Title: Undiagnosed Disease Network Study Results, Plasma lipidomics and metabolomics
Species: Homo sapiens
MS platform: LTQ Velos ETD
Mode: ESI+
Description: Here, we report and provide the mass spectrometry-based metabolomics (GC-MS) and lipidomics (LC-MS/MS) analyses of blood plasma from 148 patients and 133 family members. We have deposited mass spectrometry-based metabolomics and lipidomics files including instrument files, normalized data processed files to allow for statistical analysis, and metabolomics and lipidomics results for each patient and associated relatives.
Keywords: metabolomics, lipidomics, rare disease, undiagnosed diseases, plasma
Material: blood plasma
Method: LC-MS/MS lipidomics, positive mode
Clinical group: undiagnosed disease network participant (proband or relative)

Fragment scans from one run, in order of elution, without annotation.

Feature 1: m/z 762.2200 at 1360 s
major (above 50% of base peak) | 638.5367
moderate (10-50%) | 507.0179, 506.0561, 505.0360, 431.0444, 294.2554, 282.9814, 281.9923, 281.0055, 183.9812

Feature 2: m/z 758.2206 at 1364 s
major (above 50% of base peak) | 341.0176, 299.0617, 281.0512, 184.0732, 149.0449
moderate (10-50%) | 415.0369, 359.0287, 355.0700, 225.0429, 221.0844

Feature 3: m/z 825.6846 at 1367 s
major (above 50% of base peak) | 183.9480
moderate (10-50%) | 807.6547, 766.5129, 765.6052
minor (below 10%) | 807.0536, 796.6969, 795.7084, 764.5448, 642.6093, 184.7740

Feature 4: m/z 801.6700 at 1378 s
major (above 50% of base peak) | 184.0174
moderate (10-50%) | 783.6227, 185.0272
minor (below 10%) | 782.6604, 781.8560, 660.6788, 186.0119

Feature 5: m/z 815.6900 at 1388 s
major (above 50% of base peak) | 184.0357
moderate (10-50%) | 797.6713, 186.0176, 185.0425
minor (below 10%) | 796.9818

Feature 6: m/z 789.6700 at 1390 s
major (above 50% of base peak) | 183.9547
moderate (10-50%) | 770.5068, 184.9537
minor (below 10%) | 771.5479, 186.0281

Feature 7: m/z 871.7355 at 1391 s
major (above 50% of base peak) | 853.7544, 813.5712, 812.6316, 688.5242
moderate (10-50%) | 852.7451, 825.6502, 811.7062, 787.6293, 689.4786, 268.2087

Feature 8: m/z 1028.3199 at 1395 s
major (above 50% of base peak) | 237.0794
moderate (10-50%) | 239.0757, 238.0804
minor (below 10%) | 535.0551, 311.0971, 281.0519, 223.0643, 207.0682, 163.0601, 98.9213

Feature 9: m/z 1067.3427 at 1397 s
major (above 50% of base peak) | 1011.4979
moderate (10-50%) | 955.4798
minor (below 10%) | 1058.1403, 1050.6741, 1049.8082, 1048.8860, 1012.6088, 1008.9249, 949.2518, 895.6514

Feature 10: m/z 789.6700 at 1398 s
major (above 50% of base peak) | 184.0027
moderate (10-50%) | 771.6736, 185.0224
minor (below 10%) | 770.7117, 185.9926

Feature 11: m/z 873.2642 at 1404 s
major (above 50% of base peak) | 813.5533
moderate (10-50%) | 855.8135, 854.7846, 843.6555, 835.6435, 814.5927, 689.6068
minor (below 10%) | 836.7637, 690.5161, 309.2057

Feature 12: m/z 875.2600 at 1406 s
major (above 50% of base peak) | 835.7083, 816.5071, 815.6044, 692.4596
moderate (10-50%) | 843.5696, 836.6698, 833.1545, 689.5335, 639.3065
minor (below 10%) | 814.1917

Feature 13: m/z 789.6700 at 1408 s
major (above 50% of base peak) | 184.0731
moderate (10-50%) | 185.0768
minor (below 10%) | 186.0775, 124.9998

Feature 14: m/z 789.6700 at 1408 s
major (above 50% of base peak) | 184.0646
moderate (10-50%) | 771.7131, 185.0567
minor (below 10%) | 770.7111, 666.6526, 665.5869, 186.0407

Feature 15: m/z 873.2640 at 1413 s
major (above 50% of base peak) | 855.6543, 854.6866, 814.6088, 813.6157, 812.8424
moderate (10-50%) | 856.5359, 843.6458, 838.7360, 826.1325, 309.2589

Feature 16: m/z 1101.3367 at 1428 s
major (above 50% of base peak) | 237.0792
moderate (10-50%) | 239.0756, 238.0797
minor (below 10%) | 311.0986, 281.0513, 225.0437, 223.0636, 207.0679, 163.0603, 149.0450

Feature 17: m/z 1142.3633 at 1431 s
major (above 50% of base peak) | 823.6312
moderate (10-50%) | 809.5510, 764.5364
minor (below 10%) | 1128.7496, 1125.7485, 1124.7791, 1084.6367, 965.6355, 900.4971, 891.5133

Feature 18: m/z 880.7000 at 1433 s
major (above 50% of base peak) | 183.9889
moderate (10-50%) | 185.0076
minor (below 10%) | 862.7090, 861.6417, 821.7064, 820.6902, 697.6772, 594.5382, 593.5065, 186.0055

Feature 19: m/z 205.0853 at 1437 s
major (above 50% of base peak) | 148.9371
moderate (10-50%) | 187.1657, 163.9344, 104.1061
minor (below 10%) | 177.1264, 163.1546, 161.1399, 159.1221, 147.0716, 105.0772

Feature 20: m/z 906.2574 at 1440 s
major (above 50% of base peak) | 359.0283, 355.0696, 341.0174, 281.0510, 221.0842
moderate (10-50%) | 429.0880, 299.0614, 225.0427, 184.0731, 149.0447

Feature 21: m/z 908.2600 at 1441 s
major (above 50% of base peak) | 359.0284, 357.0672, 355.0696, 341.0174, 281.0508, 221.0842, 149.0447
moderate (10-50%) | 356.0701, 299.0614, 225.0427

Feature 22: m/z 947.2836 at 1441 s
major (above 50% of base peak) | 929.8570, 928.8817, 911.5483, 887.6594
moderate (10-50%) | 897.8837, 889.6510, 884.4155, 859.4977, 810.6949, 772.7258

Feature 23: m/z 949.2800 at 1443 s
major (above 50% of base peak) | 931.8793, 930.8335, 890.7004, 864.8293
moderate (10-50%) | 920.7812, 912.8766, 895.9097, 889.6368, 782.6288, 415.4936

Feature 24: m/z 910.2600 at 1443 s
major (above 50% of base peak) | 431.0908
moderate (10-50%) | 825.7566, 433.0886, 432.1760, 430.1072, 429.1126, 357.1086, 356.1010, 355.0455, 343.0490

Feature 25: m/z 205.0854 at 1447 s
major (above 50% of base peak) | 149.0485
moderate (10-50%) | 187.2304, 164.0582, 104.1221
minor (below 10%) | 188.0856, 177.1839, 163.0990, 161.1448, 146.0695, 69.0641

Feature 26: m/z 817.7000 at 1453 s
major (above 50% of base peak) | 184.0346
moderate (10-50%) | 799.6970, 185.0516
minor (below 10%) | 798.7576, 186.1078

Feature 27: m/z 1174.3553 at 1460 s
major (above 50% of base peak) | 237.0793
moderate (10-50%) | 654.6068
minor (below 10%) | 971.5790, 786.7407, 779.6217, 716.1680, 442.2763, 367.6630, 281.0529, 223.0648

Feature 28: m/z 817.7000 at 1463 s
major (above 50% of base peak) | 183.9625
moderate (10-50%) | 799.5945, 184.9563
minor (below 10%) | 800.3580, 757.6630, 561.3839, 185.9594

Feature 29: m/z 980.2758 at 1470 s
major (above 50% of base peak) | 355.0696, 341.0172, 299.0615, 281.0512, 225.0428, 221.0842, 149.0447
moderate (10-50%) | 359.0279, 356.0703, 342.0182

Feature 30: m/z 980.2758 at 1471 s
major (above 50% of base peak) | 359.0285, 355.0697, 341.0175, 299.0615, 281.0511, 225.0427, 221.0843, 149.0448
moderate (10-50%) | 415.0367, 285.0097

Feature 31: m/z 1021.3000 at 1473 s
major (above 50% of base peak) | 1003.8141, 936.7614
moderate (10-50%) | 1002.7852, 996.6505, 984.9152, 947.2991, 884.3455, 837.6221, 780.3531, 661.2560

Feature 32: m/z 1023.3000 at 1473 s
major (above 50% of base peak) | 1005.6528, 1004.8660, 987.8067, 965.8674, 943.9460, 935.9197, 908.0164, 882.5441, 838.5271, 416.1638

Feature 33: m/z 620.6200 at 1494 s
major (above 50% of base peak) | 602.5660, 601.6252, 265.2314, 264.2351
moderate (10-50%) | 590.5792, 589.5483, 266.2419, 251.2317, 250.2034
minor (below 10%) | 283.2657

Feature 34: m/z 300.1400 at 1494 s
major (above 50% of base peak) | 283.1917, 282.3200
moderate (10-50%) | 265.1670, 240.9116, 239.9691, 97.0240
minor (below 10%) | 201.0568, 200.0357, 169.0092, 165.0246

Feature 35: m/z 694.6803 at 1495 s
major (above 50% of base peak) | 676.5846
moderate (10-50%) | 677.5075, 659.5815, 636.5182, 634.4689, 618.6542
minor (below 10%) | 663.4756, 658.6725, 635.4465, 309.3237

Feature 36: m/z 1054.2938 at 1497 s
major (above 50% of base peak) | 359.0283, 355.0696, 341.0174, 299.0613, 281.0509, 225.0426, 221.0842, 149.0447
moderate (10-50%) | 356.0700, 285.0094

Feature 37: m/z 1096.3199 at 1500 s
major (above 50% of base peak) | 1078.9047, 1077.8076, 1036.7711
moderate (10-50%) | 1052.2111, 1038.1473, 1035.8152, 1022.0246, 990.7628, 587.4343, 434.5273

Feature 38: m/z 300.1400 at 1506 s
major (above 50% of base peak) | 282.2123
moderate (10-50%) | 283.1259, 258.1623, 241.0617, 172.1468, 153.0942
minor (below 10%) | 272.1766, 254.1723, 209.2650, 185.9944

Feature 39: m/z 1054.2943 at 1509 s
major (above 50% of base peak) | 355.0697, 341.0174, 299.0615, 281.0507, 225.0429, 221.0843, 149.0449
moderate (10-50%) | 415.0371, 359.0289, 285.0105

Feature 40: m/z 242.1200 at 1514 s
major (above 50% of base peak) | 224.1729, 182.0829
moderate (10-50%) | 225.2021, 200.0255, 197.1206, 196.0748, 184.1938, 182.9994, 169.0278, 109.0311

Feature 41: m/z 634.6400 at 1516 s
major (above 50% of base peak) | 265.2718, 264.2686
moderate (10-50%) | 616.6362, 283.2822, 282.2791, 266.2741, 253.2720
minor (below 10%) | 368.3887, 284.2849, 252.2685

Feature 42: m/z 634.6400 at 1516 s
major (above 50% of base peak) | 616.5739
moderate (10-50%) | 615.7902, 604.5665, 266.1851, 265.2025, 264.2180
minor (below 10%) | 603.6070, 369.3241, 283.2204, 282.1969

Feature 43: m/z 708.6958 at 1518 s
major (above 50% of base peak) | 690.6621, 650.6588, 632.6548
moderate (10-50%) | 691.6213, 673.5630, 663.4848, 648.6740, 631.9347, 603.6201, 409.3136

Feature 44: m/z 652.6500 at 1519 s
major (above 50% of base peak) | 634.6489
moderate (10-50%) | 298.3100, 284.2942, 280.2995
minor (below 10%) | 616.6406, 368.3896, 354.3717, 316.3199, 309.2790, 266.2854

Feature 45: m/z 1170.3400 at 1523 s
major (above 50% of base peak) | 1152.9838
moderate (10-50%) | 1152.1726, 1121.8831, 1112.0249, 1110.3112, 1066.3881, 1046.9391, 1037.6915, 836.6360, 714.8188

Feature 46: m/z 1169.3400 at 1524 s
major (above 50% of base peak) | 1150.9374
moderate (10-50%) | 1151.8412, 1133.7767, 1129.9529, 1109.0546, 1091.7992, 1081.0341, 913.6896, 881.5783, 392.1352

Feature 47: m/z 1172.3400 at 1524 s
major (above 50% of base peak) | 1157.4888, 1154.8088, 597.7307
moderate (10-50%) | 1136.5458, 1113.8500, 1040.4795, 1033.9379, 955.9384, 919.6264, 771.7570

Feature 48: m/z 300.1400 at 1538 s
major (above 50% of base peak) | 283.1558, 282.1836
moderate (10-50%) | 266.2498, 258.9822, 254.2538, 242.0816, 240.0173, 236.0189, 212.9805
minor (below 10%) | 272.9671

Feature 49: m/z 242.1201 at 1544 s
major (above 50% of base peak) | 224.1394, 181.9611
moderate (10-50%) | 225.1783, 207.0806, 200.1433, 196.1870, 184.1326, 183.0945, 169.1342, 98.0842

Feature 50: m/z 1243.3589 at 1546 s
major (above 50% of base peak) | 1227.0289, 1225.9939, 1171.6937, 895.9600
moderate (10-50%) | 1235.6571, 1184.1743, 1112.7004, 1067.0925, 807.6754, 473.5599

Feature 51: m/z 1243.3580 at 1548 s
major (above 50% of base peak) | 1225.9465, 1224.9207
minor (below 10%) | 1208.0983, 1183.6697, 1182.8499, 1123.7297, 954.1379, 922.7000, 895.5327, 528.4745

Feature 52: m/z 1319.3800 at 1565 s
major (above 50% of base peak) | 1311.0197, 1302.7672, 1301.0327, 1270.8578, 1269.0277, 1233.9496, 1217.8876, 839.8624, 596.4297
moderate (10-50%) | 1131.3490

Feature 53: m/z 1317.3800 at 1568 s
major (above 50% of base peak) | 1299.9574, 1298.8545
moderate (10-50%) | 1259.8458, 1233.3263, 1005.3062, 983.3352
minor (below 10%) | 1279.5367, 1257.1139, 1256.1006, 1068.7523

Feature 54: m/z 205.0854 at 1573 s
major (above 50% of base peak) | 148.9255
moderate (10-50%) | 186.9554, 104.1351
minor (below 10%) | 163.8888, 163.1387, 159.0833, 145.0234, 135.0122, 108.9164, 105.0405

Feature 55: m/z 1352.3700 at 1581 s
major (above 50% of base peak) | 429.0160, 354.9896, 341.0139
moderate (10-50%) | 504.9294, 502.9921, 431.0675, 430.0385, 356.9810, 355.9579, 281.0955

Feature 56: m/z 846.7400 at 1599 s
major (above 50% of base peak) | 829.5958
moderate (10-50%) | 601.4419, 600.4460, 549.4080, 548.4353, 547.4280
minor (below 10%) | 811.6520, 599.4964, 575.4280, 574.4494

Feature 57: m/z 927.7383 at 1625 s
major (above 50% of base peak) | 927.7327
moderate (10-50%) | 671.4911, 647.5026, 645.4750, 623.4905
minor (below 10%) | 909.8031, 648.4882, 646.5342, 624.4999, 597.4847

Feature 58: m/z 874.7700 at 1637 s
major (above 50% of base peak) | 857.7595
moderate (10-50%) | 839.7241, 601.5154, 600.5259, 577.5227, 576.5318, 575.5277
minor (below 10%) | 579.5186, 578.5370, 574.5322

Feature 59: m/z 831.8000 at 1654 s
major (above 50% of base peak) | 572.5535, 571.5499
moderate (10-50%) | 570.5479, 525.4789, 524.4756, 523.4709
minor (below 10%) | 272.2966, 225.2208, 109.1009, 95.0852

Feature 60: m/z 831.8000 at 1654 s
major (above 50% of base peak) | 572.5281, 571.5706
moderate (10-50%) | 570.6213, 525.4492, 524.4594, 523.5300
minor (below 10%) | 814.7699, 603.5775, 575.4673, 549.5042

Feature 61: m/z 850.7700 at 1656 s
major (above 50% of base peak) | 577.4404, 576.4480, 551.4233, 550.4180
moderate (10-50%) | 833.6287, 579.4379, 578.4534, 553.4041, 552.4219, 549.4509

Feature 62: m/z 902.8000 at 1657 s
major (above 50% of base peak) | 885.8120, 603.5441, 602.5622
moderate (10-50%) | 884.8845, 605.5391, 604.5499, 601.5309
minor (below 10%) | 867.7767, 866.7309, 339.2939

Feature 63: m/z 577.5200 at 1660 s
major (above 50% of base peak) | 577.5277, 265.2572
moderate (10-50%) | 503.4866, 321.2971, 320.2754, 319.2831, 313.3008, 264.2169, 247.2510, 239.2471

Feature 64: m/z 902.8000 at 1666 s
major (above 50% of base peak) | 885.7352, 603.5048, 602.5034
moderate (10-50%) | 885.0001, 867.7174, 605.5128, 604.5386, 601.5094, 600.4996
minor (below 10%) | 628.5397

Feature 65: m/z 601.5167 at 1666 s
major (above 50% of base peak) | 601.5230, 545.4662, 527.4336, 339.2709, 319.2601, 265.2124, 263.2162
moderate (10-50%) | 509.4069, 337.2911, 245.2279

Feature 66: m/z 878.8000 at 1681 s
major (above 50% of base peak) | 605.4855, 579.4456, 578.4794
moderate (10-50%) | 861.7255, 604.5036, 603.4695, 577.4880
minor (below 10%) | 861.0029, 843.6417, 576.6946

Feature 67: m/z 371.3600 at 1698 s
major (above 50% of base peak) | 288.2289, 274.1939, 260.1922, 259.1729, 258.1817, 245.1779, 244.1548
moderate (10-50%) | 289.2426, 230.1739, 162.0595

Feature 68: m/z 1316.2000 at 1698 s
major (above 50% of base peak) | 1298.8773, 1297.9879
moderate (10-50%) | 1268.7029, 1266.7960, 1263.8807, 1256.8942, 1149.0382, 961.6086, 538.5182
minor (below 10%) | 1074.9785

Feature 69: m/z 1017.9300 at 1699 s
major (above 50% of base peak) | 649.5425, 369.2900
moderate (10-50%) | 647.5482
minor (below 10%) | 737.6472, 729.5758, 661.5449, 635.5542, 565.4421, 493.4125, 287.2141

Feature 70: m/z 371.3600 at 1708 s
major (above 50% of base peak) | 289.2690, 288.2729, 261.2735, 260.2869, 259.2482, 245.2130, 244.2406, 234.2541, 190.1619, 162.0905

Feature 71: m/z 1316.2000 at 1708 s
major (above 50% of base peak) | 1298.9440, 1298.0062
moderate (10-50%) | 1314.4121, 1254.0646, 1251.2979, 1226.9075, 1226.0828
minor (below 10%) | 1299.8575, 1267.1769, 1183.9932

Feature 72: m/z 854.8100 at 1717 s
major (above 50% of base peak) | 581.4719, 580.5196, 553.4338, 552.4759
moderate (10-50%) | 579.5259, 551.4408
minor (below 10%) | 609.5764

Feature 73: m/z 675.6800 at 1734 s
major (above 50% of base peak) | 306.2481, 305.2448
moderate (10-50%) | 552.9125, 384.2773, 371.3557, 370.3548, 369.3517, 307.2512, 147.1168, 95.0846

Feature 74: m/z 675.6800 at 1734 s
major (above 50% of base peak) | 306.1719, 305.1971
moderate (10-50%) | 657.6332, 369.3351, 307.2340
minor (below 10%) | 658.4635, 607.4658, 371.3224, 370.3501, 243.2593

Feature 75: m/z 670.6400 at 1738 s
major (above 50% of base peak) | 303.1636
moderate (10-50%) | 371.2999, 370.3815, 369.3892
minor (below 10%) | 653.5209, 652.5599, 612.5396, 610.5983, 555.2672, 287.1185

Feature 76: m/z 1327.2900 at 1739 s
major (above 50% of base peak) | 1309.0903, 1278.8756, 1267.8660
moderate (10-50%) | 1297.3441, 1282.0469, 1267.1422, 1201.4542, 1194.6976, 1075.9109, 676.8176

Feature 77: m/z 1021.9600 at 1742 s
major (above 50% of base peak) | 1021.9521, 370.2500
moderate (10-50%) | 739.5917, 738.6253, 733.6833, 732.6459, 653.5715, 652.5005, 371.2745, 369.2341

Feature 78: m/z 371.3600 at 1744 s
major (above 50% of base peak) | 289.2201, 260.1643, 258.1260, 245.1255, 244.1408, 190.1936, 162.1115
moderate (10-50%) | 288.1967, 259.1502, 234.1569

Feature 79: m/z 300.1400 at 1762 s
major (above 50% of base peak) | 283.2193, 282.2571, 240.2660
moderate (10-50%) | 271.1649, 192.0172, 165.1445, 114.0923, 111.9268, 101.0846
minor (below 10%) | 170.8336

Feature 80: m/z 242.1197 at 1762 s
major (above 50% of base peak) | 224.1375, 182.0992
moderate (10-50%) | 225.2332, 183.0148, 169.0148, 98.0627
minor (below 10%) | 223.1289, 200.0730, 196.0858, 185.2107

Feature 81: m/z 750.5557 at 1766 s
major (above 50% of base peak) | 732.6859, 692.4988
moderate (10-50%) | 733.7589, 732.0012, 714.7073, 690.7567, 665.4015, 662.7933, 650.0657, 518.3006

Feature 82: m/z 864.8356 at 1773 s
major (above 50% of base peak) | 591.5452, 565.5728
moderate (10-50%) | 847.7556, 846.7471, 805.7299, 804.2153, 780.5388, 577.4966, 564.7311, 563.4319

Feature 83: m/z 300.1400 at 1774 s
major (above 50% of base peak) | 283.1854
moderate (10-50%) | 282.1810, 245.0716, 240.1366, 225.0673, 173.0476, 172.1232, 126.9251, 114.1171, 82.0404

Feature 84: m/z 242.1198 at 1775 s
major (above 50% of base peak) | 224.1670, 181.9771
moderate (10-50%) | 225.1373, 184.1401, 183.0659, 168.9801
minor (below 10%) | 168.1339, 164.9772, 137.9284, 136.0256

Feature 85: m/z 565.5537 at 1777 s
major (above 50% of base peak) | 548.3170, 547.3305, 309.2104
moderate (10-50%) | 529.5094, 507.3264, 505.2939, 477.2352, 429.1002, 281.1729, 253.2585

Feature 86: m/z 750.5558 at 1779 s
major (above 50% of base peak) | 750.5530
moderate (10-50%) | 733.4677, 732.4702, 715.6115, 714.7437, 692.3660, 690.5334, 665.3302, 626.6748
minor (below 10%) | 706.5345

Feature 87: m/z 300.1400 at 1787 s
major (above 50% of base peak) | 282.2361
moderate (10-50%) | 283.2226, 281.2215, 256.2264, 245.0944, 215.1607, 211.1051, 124.1310, 114.1018, 97.0821

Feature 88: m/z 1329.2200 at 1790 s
major (above 50% of base peak) | 676.5755, 675.5592
moderate (10-50%) | 1311.6017, 1310.7354, 1300.3359, 1287.7865, 1270.5730, 1269.6774, 1268.8992, 1174.5210

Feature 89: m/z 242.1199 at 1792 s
major (above 50% of base peak) | 224.0757, 182.0846
moderate (10-50%) | 225.0966, 199.9899, 183.0263, 169.0257
minor (below 10%) | 199.1676, 183.9773, 123.0528, 98.0745

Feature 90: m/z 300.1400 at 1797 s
major (above 50% of base peak) | 283.1645, 282.1542
moderate (10-50%) | 258.1692, 242.9103, 242.1393, 226.0277, 198.9762, 179.0302, 127.0874, 95.0239

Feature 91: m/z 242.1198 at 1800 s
major (above 50% of base peak) | 224.0807, 182.0336
moderate (10-50%) | 225.1944, 200.0953, 197.2539, 184.1317, 183.0261, 181.1769, 169.1624, 98.0233

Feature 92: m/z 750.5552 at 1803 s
major (above 50% of base peak) | 732.6575, 731.9337, 715.6399, 704.4276, 692.3771, 690.2784, 665.2628, 663.5251, 620.3745, 613.9208

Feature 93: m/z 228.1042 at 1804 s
major (above 50% of base peak) | 210.0281
moderate (10-50%) | 211.1121, 193.1333, 187.0768, 181.9214, 170.1605, 169.1278, 168.1272, 124.1021, 112.0631

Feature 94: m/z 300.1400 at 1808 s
major (above 50% of base peak) | 283.2084, 266.1479
moderate (10-50%) | 265.2146, 264.3214, 258.1539, 242.0853, 208.1547, 200.0144, 138.0649, 113.9447

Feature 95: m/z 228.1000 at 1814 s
major (above 50% of base peak) | 211.2045, 210.2328, 192.1935, 170.1385, 167.8713
moderate (10-50%) | 200.0718, 187.0677, 169.1794, 156.0856, 109.0898

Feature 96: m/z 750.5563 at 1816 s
major (above 50% of base peak) | 733.6090, 732.6893, 692.4194, 690.3173, 665.3722, 614.3987
moderate (10-50%) | 732.0430, 715.4660, 714.4646, 663.6010

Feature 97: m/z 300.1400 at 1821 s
major (above 50% of base peak) | 283.2546, 282.2297
moderate (10-50%) | 291.9322, 258.0644, 253.9816, 245.0186, 240.1397, 186.0096, 171.0501, 166.1803

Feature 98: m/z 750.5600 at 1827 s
major (above 50% of base peak) | 733.5306, 732.3735, 692.3391, 303.2028
moderate (10-50%) | 706.6711, 691.4847, 690.4539, 665.2487, 626.5956, 614.2627

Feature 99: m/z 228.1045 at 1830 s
major (above 50% of base peak) | 210.1342, 192.2043, 168.0234
moderate (10-50%) | 211.1485, 193.1687, 187.0679, 186.0020, 182.1956, 170.0693, 169.0215

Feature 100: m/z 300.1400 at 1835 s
major (above 50% of base peak) | 283.1817, 282.1134
moderate (10-50%) | 265.0987, 254.2474, 245.1190, 244.0804, 225.0389, 159.1562, 114.1198
minor (below 10%) | 257.9839

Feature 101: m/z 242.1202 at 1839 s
major (above 50% of base peak) | 224.1645, 181.9647
moderate (10-50%) | 225.1828, 200.2413, 183.0681, 169.1185
minor (below 10%) | 206.1497, 196.1349, 184.0421, 154.0520

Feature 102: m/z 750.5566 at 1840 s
major (above 50% of base peak) | 732.6699, 731.8459, 692.4609, 690.8201, 665.1851
moderate (10-50%) | 733.6107, 715.5795, 663.4044, 615.2420, 614.5256

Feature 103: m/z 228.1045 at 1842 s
major (above 50% of base peak) | 211.1780, 210.0918, 192.2425, 169.9477, 169.1323, 168.0848
moderate (10-50%) | 167.1627, 155.0882, 142.0197, 100.0683

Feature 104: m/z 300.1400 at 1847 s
major (above 50% of base peak) | 283.2325
moderate (10-50%) | 282.2219, 245.0769, 242.1537, 240.1158, 212.0150, 208.1836, 179.0964
minor (below 10%) | 207.1038, 201.0715

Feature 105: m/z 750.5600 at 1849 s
major (above 50% of base peak) | 733.5790, 732.6135, 692.4065, 690.4584, 665.1693, 663.2715
moderate (10-50%) | 714.1395, 691.4002, 665.9238, 614.1541

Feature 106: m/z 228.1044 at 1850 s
major (above 50% of base peak) | 211.1899, 210.2593, 170.0746, 168.0353
moderate (10-50%) | 209.1370, 192.2085, 186.9943, 182.0751, 169.0279, 153.0085

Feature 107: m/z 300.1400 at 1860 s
major (above 50% of base peak) | 283.2018, 282.3221, 240.2015, 97.1114
moderate (10-50%) | 264.0304, 199.0252, 152.0561, 123.8503, 123.0397, 98.0767

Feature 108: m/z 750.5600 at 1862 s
major (above 50% of base peak) | 732.5551, 692.3922, 690.4367
moderate (10-50%) | 733.5605, 715.5912, 665.2235, 663.4918, 620.4222, 615.2972, 614.2106

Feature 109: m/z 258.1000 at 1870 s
major (above 50% of base peak) | 241.1279, 240.1415
moderate (10-50%) | 230.2736, 218.0111, 216.1464, 213.1447, 212.1842, 199.1314, 197.9228, 185.0288

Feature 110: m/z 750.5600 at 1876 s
major (above 50% of base peak) | 733.5477, 732.6104, 731.7782, 692.3669, 690.2422, 665.1439, 615.0131
moderate (10-50%) | 715.6020, 691.4330, 663.4299

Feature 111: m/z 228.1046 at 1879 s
major (above 50% of base peak) | 210.1625, 186.9935, 170.0978
moderate (10-50%) | 211.1551, 193.1812, 185.9379, 169.1512, 168.0254, 167.1803, 152.0592

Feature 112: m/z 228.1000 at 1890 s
major (above 50% of base peak) | 211.1503, 210.0993, 170.0358, 167.9995
moderate (10-50%) | 200.2281, 193.1138, 192.1324, 186.9919, 169.0945, 138.0617

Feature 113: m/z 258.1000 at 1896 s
major (above 50% of base peak) | 241.1506, 240.1518
moderate (10-50%) | 223.1032, 212.1807, 96.9957
minor (below 10%) | 241.7942, 213.0934, 164.1189, 128.1278, 98.0182

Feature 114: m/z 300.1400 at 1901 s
major (above 50% of base peak) | 282.2308
moderate (10-50%) | 282.9784, 265.1078, 244.9937, 242.0487, 240.0297, 228.0808, 184.9673, 181.0068, 142.0002

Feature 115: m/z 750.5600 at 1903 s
major (above 50% of base peak) | 733.5745, 732.6486, 732.0135, 704.3180, 692.3594, 690.5610, 665.1050, 663.5004
moderate (10-50%) | 693.4573, 687.6389

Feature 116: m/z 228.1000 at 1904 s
major (above 50% of base peak) | 211.2052, 210.0756, 187.0130, 170.0148, 168.0488
moderate (10-50%) | 193.2411, 185.9380, 182.1634, 169.0709, 100.0260

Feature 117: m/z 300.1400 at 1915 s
major (above 50% of base peak) | 283.2173, 282.0615, 240.0383, 229.0432, 226.9905, 218.0657, 185.0238, 168.1324
moderate (10-50%) | 223.0008, 123.1082

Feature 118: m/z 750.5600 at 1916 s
major (above 50% of base peak) | 733.5731, 732.4957, 692.2364, 690.4050
moderate (10-50%) | 706.5329, 704.2962, 676.4475, 665.2869, 663.3858, 607.2981
